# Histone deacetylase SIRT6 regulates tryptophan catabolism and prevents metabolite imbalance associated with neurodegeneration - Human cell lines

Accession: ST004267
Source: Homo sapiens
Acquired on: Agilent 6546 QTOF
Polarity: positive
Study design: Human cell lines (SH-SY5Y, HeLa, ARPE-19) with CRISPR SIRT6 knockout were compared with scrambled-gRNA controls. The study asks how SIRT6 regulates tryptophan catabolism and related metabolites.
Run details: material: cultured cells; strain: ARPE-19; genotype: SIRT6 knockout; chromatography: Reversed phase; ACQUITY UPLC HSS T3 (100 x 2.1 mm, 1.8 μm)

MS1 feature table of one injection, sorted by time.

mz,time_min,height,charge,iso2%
282.206,13.35,1.8e4,-,-
90.055,13.38,2.2e4,-,-
508.425,13.38,2.0e4,-,-
696.398,13.40,3.7e4,2,-
802.447,13.40,2.3e4,-,-
236.029,13.40,2.1e4,-,-
525.619,13.40,2.0e4,-,-
294.227,13.42,5.5e4,1,-
322.258,13.42,4.4e4,-,-
277.200,13.42,1.8e4,-,-
787.925,13.48,5.1e4,2,-
801.943,13.48,2.9e4,-,-
414.237,13.52,7.7e4,-,-
437.311,13.52,7.0e4,-,-
200.200,13.54,1.4e5,-,-
430.388,13.54,4.1e4,-,-
387.270,13.54,1.7e4,-,-
400.211,13.58,4.8e4,1,-
377.135,13.58,4.1e4,-,-
338.341,13.58,1.7e4,-,-
343.245,13.58,1.7e4,-,-
279.158,13.61,9.8e4,-,-
167.033,13.61,3.8e4,-,-
301.140,13.61,2.3e4,-,-
197.153,13.67,6.7e4,-,-
400.378,13.69,4.3e4,-,-
791.561,13.71,9.1e4,-,-
261.105,13.73,4.4e4,-,-
283.088,13.73,3.3e4,-,-
801.451,13.75,2.4e4,1,-
279.101,13.79,1.1e5,1,-
298.346,13.79,8.6e4,1,-
325.143,13.79,4.7e4,-,-
363.098,13.79,4.3e4,-,-
65.012,13.79,3.5e4,-,-
372.135,13.79,2.4e4,-,-
800.949,13.84,2.8e4,-,-
762.525,13.86,1.8e4,-,-
312.229,13.90,1.1e5,-,-
289.153,13.90,9.0e4,1,-
267.171,13.90,8.9e4,1,-
328.320,13.90,1.7e4,-,-
336.310,13.92,8.7e4,1,-
357.260,13.92,5.7e4,1,-
308.279,13.92,5.0e4,1,-
352.305,13.92,2.2e4,-,-
325.142,13.94,5.4e4,-,-
370.200,13.94,4.9e4,-,-
269.208,13.94,4.2e4,1,-
291.252,13.94,1.7e4,-,-
228.232,13.96,4.1e4,-,-
140.076,13.96,2.0e4,-,-
339.286,13.98,1.9e4,-,-
788.541,14.02,2.8e4,-,-
266.211,14.04,1.3e5,1,-
374.253,14.04,2.9e4,-,-
311.176,14.04,2.8e4,-,-
221.153,14.04,2.7e4,-,-
289.193,14.04,2.3e4,-,-
351.177,14.04,2.2e4,-,-
238.180,14.06,2.1e4,-,-
322.270,14.09,1.9e4,-,-
195.174,14.11,3.2e4,-,-
211.169,14.11,1.7e4,-,-
235.169,14.13,1.1e5,-,-
257.147,14.13,4.1e4,-,-
336.310,14.15,5.5e4,-,-
249.184,14.15,4.2e4,-,-
848.514,14.17,2.1e4,1,-
853.468,14.17,2.0e4,1,-
436.393,14.19,4.9e4,1,-
338.266,14.19,3.9e4,-,-
316.284,14.19,2.4e4,-,-
455.344,14.19,1.6e4,-,-
209.153,14.21,2.6e4,-,-
804.477,14.23,3.9e4,1,-
809.442,14.23,2.7e4,1,23
792.564,14.25,2.7e4,-,-
322.237,14.27,1.0e5,1,-
760.461,14.27,4.1e4,1,-
765.416,14.27,3.2e4,1,-
402.409,14.27,2.6e4,-,-
445.312,14.29,2.6e4,1,-
546.486,14.29,2.0e4,1,-
440.357,14.29,1.6e4,-,-
716.435,14.32,3.4e4,1,-
721.390,14.32,3.1e4,1,-
401.286,14.34,4.5e4,-,-
365.135,14.34,3.5e4,-,-
388.211,14.34,1.9e4,-,-
396.331,14.34,1.6e4,-,-
677.364,14.36,2.6e4,1,-
672.409,14.36,2.3e4,-,-
292.284,14.38,4.1e4,-,-
247.226,14.38,3.0e4,-,-
444.307,14.38,2.9e4,-,-
421.231,14.38,2.8e4,-,-
264.253,14.38,1.8e4,-,-
399.249,14.38,1.8e4,-,-
277.179,14.40,1.1e5,-,-
633.337,14.40,2.1e4,-,-
628.383,14.40,1.8e4,-,-
449.286,14.42,2.3e4,-,-
405.261,14.42,2.2e4,-,-
361.234,14.44,4.2e4,1,-
384.310,14.44,3.6e4,1,-
589.312,14.44,1.7e4,-,-
156.042,14.46,8.5e4,-,-
317.208,14.46,3.2e4,1,-
176.139,14.46,2.5e4,-,-
358.200,14.48,2.8e4,-,-
79.989,14.48,2.6e4,-,-
177.134,14.48,2.0e4,-,-
213.148,14.55,7.9e4,-,-
297.145,14.55,4.9e4,-,-
367.208,14.57,1.7e4,-,-
59.060,14.59,4.8e4,-,-
389.111,14.61,2.2e4,-,-
383.203,14.63,9.5e4,1,-
411.093,14.63,5.8e4,1,-
406.279,14.65,5.8e4,-,-
327.250,14.67,3.3e4,1,-
283.224,14.67,3.2e4,-,-
732.551,14.69,1.4e5,1,14
758.567,14.69,1.3e5,1,21
730.536,14.69,1.2e5,1,-
812.539,14.69,1.0e5,1,17
813.682,14.69,7.2e4,1,26
788.614,14.69,6.3e4,1,-
782.494,14.69,6.3e4,1,-
186.981,14.69,5.4e4,-,-
716.521,14.69,5.4e4,1,-
756.551,14.69,5.1e4,1,-
704.521,14.69,5.0e4,1,-
690.505,14.69,4.7e4,1,27
103.955,14.69,4.5e4,-,-
816.645,14.69,4.3e4,1,-
762.599,14.69,4.2e4,1,-
720.552,14.69,4.1e4,1,-
784.582,14.69,3.9e4,1,-
746.567,14.69,3.2e4,-,-
782.565,14.69,2.9e4,1,-
790.625,14.69,2.9e4,-,-
661.526,14.69,2.9e4,1,17
787.666,14.69,2.8e4,1,-
754.533,14.69,2.8e4,1,-
780.550,14.69,2.6e4,1,-
752.518,14.69,2.6e4,1,-
742.536,14.69,2.5e4,1,-
780.479,14.69,2.5e4,1,-
801.682,14.69,2.4e4,1,-
330.072,14.69,1.9e4,-,-
748.620,14.69,1.9e4,-,-
748.580,14.69,1.8e4,-,-
725.507,14.71,5.8e4,1,18
291.229,14.71,4.4e4,1,-
314.304,14.71,4.0e4,-,-
834.521,14.71,3.7e4,1,-
317.114,14.71,2.6e4,-,-
836.539,14.71,2.0e4,-,-
105.953,14.71,1.8e4,-,-
60.050,14.71,1.7e4,-,-
840.572,14.71,1.6e4,1,-
305.170,14.77,1.7e4,-,-
384.310,14.80,2.5e4,-,-
368.424,14.80,2.5e4,1,-
361.235,14.80,2.4e4,-,-
542.425,14.80,1.7e4,-,-
498.399,14.84,2.2e4,-,-
712.487,14.84,2.1e4,-,-
503.354,14.84,2.0e4,-,-
82.945,14.84,2.0e4,-,-
252.232,14.86,1.3e5,1,-
132.003,14.86,1.7e4,-,-
459.328,14.88,2.8e4,1,-
454.373,14.88,2.0e4,-,-
321.166,14.88,1.7e4,-,-
415.302,14.92,4.6e4,1,-
907.348,14.96,4.1e4,1,23
162.907,14.96,3.6e4,-,-
930.424,14.98,3.1e4,1,25
352.245,15.00,2.6e4,-,-
375.321,15.00,2.4e4,-,-
747.490,15.03,2.5e4,1,-
80.948,15.05,6.0e4,-,-
414.182,15.05,2.0e4,-,-
771.493,15.05,2.0e4,-,-
283.224,15.07,5.2e4,1,-
319.224,15.07,1.9e4,-,-
378.263,15.09,1.1e5,1,-
355.187,15.09,5.2e4,1,-
700.555,15.09,1.8e4,1,-
333.205,15.09,1.6e4,-,-
371.276,15.13,2.9e4,1,-
342.299,15.15,2.1e4,-,-
402.286,15.15,2.0e4,-,-
352.245,15.19,2.9e4,-,-
375.321,15.19,2.8e4,-,-
368.219,15.19,1.8e4,-,-
228.231,15.23,1.8e4,-,-
